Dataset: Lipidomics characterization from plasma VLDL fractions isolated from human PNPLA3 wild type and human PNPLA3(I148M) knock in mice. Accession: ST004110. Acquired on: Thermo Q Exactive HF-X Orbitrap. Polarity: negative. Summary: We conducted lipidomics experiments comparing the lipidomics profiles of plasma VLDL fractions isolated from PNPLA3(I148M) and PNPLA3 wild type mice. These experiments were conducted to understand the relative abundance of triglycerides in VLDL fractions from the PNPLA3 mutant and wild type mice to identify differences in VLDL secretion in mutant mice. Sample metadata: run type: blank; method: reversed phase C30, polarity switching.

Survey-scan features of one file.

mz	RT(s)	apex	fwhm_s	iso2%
1965.9310	464	1.2e5	41	-
201.0988	464	1.1e5	35	-
372.1139	465	9.5e4	89	-
1833.9366	465	1.2e5	20	-
249.9635	465	1.2e5	4	-
209.0454	465	1.1e5	7	-
587.9071	465	9.8e4	13	-
1767.9578	465	7.5e4	7	-
514.8940	466	1.3e5	57	-
636.8781	466	1.3e5	65	-
727.6495	466	1.2e5	44	-
256.9554	466	1.0e5	24	-
573.8908	466	7.3e4	9	-
658.8203	467	1.6e5	45	-
224.8755	467	1.4e5	51	-
249.9638	467	1.2e5	4	-
690.7843	467	1.2e5	8	-
584.8412	467	8.7e4	31	-
371.8758	467	7.5e4	14	-
594.9642	468	7.3e4	31	-
229.0503	470	9.7e4	25	-
249.4392	470	8.6e4	14	-
626.8559	470	8.3e4	12	-
244.1138	470	7.9e4	18	-
607.8519	470	7.3e4	13	-
225.9082	470	7.2e4	14	-
249.9639	472	1.3e5	12	-
245.9890	472	1.1e5	151	-
692.7814	472	9.3e4	42	-
494.8528	472	8.0e4	4	-
376.0681	473	8.4e4	12	-
314.0220	473	8.0e4	17	-
1266.9839	473	7.8e4	19	-
301.5253	473	7.1e4	10	-
688.7872	473	1.5e5	16	-
248.9373	474	1.9e5	9	-
294.9540	474	1.0e5	6	-
353.9547	474	8.9e4	16	-
598.9226	476	8.9e4	9	-
458.8949	478	9.5e4	35	-
455.4115	478	7.7e4	13	-
295.0362	479	7.4e4	11	-
249.1180	480	1.2e5	33	-
346.9974	481	9.8e4	32	-
506.8726	481	9.0e4	27	-
299.0979	483	7.2e4	7	-
249.9639	484	1.1e5	6	-
396.8915	484	9.0e4	36	-
249.1159	485	7.9e4	9	-
251.0917	486	9.4e4	15	-
359.1080	486	7.3e4	5	-
763.6062	488	1.0e5	9	-
514.9216	488	8.3e4	38	-
594.9638	488	7.9e4	7	-
542.8539	488	7.1e4	8	-
492.8562	489	8.9e4	19	-
621.8678	489	8.6e4	27	-
688.9578	489	7.3e4	33	-
204.9565	489	7.1e4	19	-
304.9144	490	8.6e4	26	-
235.9192	490	7.6e4	8	-
221.9995	491	1.2e5	179	-
236.9299	491	1.2e5	51	-
249.9639	491	1.2e5	7	-
212.8819	491	7.5e4	15	-
230.9560	491	7.2e4	11	-
401.0881	492	1.3e5	37	-
694.9582	494	9.6e4	12	-
670.8382	495	9.4e4	11	-
756.9454	495	7.3e4	4	-
229.0506	495	9.7e4	11	-
249.2197	496	2.0e5	33	-
249.0143	496	1.1e5	6	-
209.1543	496	8.2e4	7	-
534.9317	496	7.8e4	29	-
249.2128	497	1.6e5	15	-
773.6428	497	1.3e5	12	-
359.1083	497	7.7e4	15	-
249.9637	498	1.4e5	11	-
299.0981	499	7.7e4	8	-
458.8948	501	8.3e4	31	-
600.9198	501	7.5e4	7	-
393.9437	501	7.4e4	9	-
527.4671	502	9.6e4	71	-
588.8355	502	7.8e4	18	-
239.9029	502	7.1e4	13	-
249.4389	503	9.1e4	11	-
346.8599	503	8.2e4	4	-
1965.9269	504	8.5e4	8	-
248.7751	505	1.2e5	7	-
236.9298	507	1.3e5	20	-
586.8379	507	8.1e4	23	-
230.0415	507	7.8e4	30	-
222.8782	508	1.4e5	10	-
602.8535	508	8.7e4	22	-
590.8984	508	8.0e4	6	-
220.8776	508	7.1e4	4	-
248.9370	509	1.9e5	11	-
249.9639	509	1.1e5	15	-
353.9548	509	7.7e4	26	-
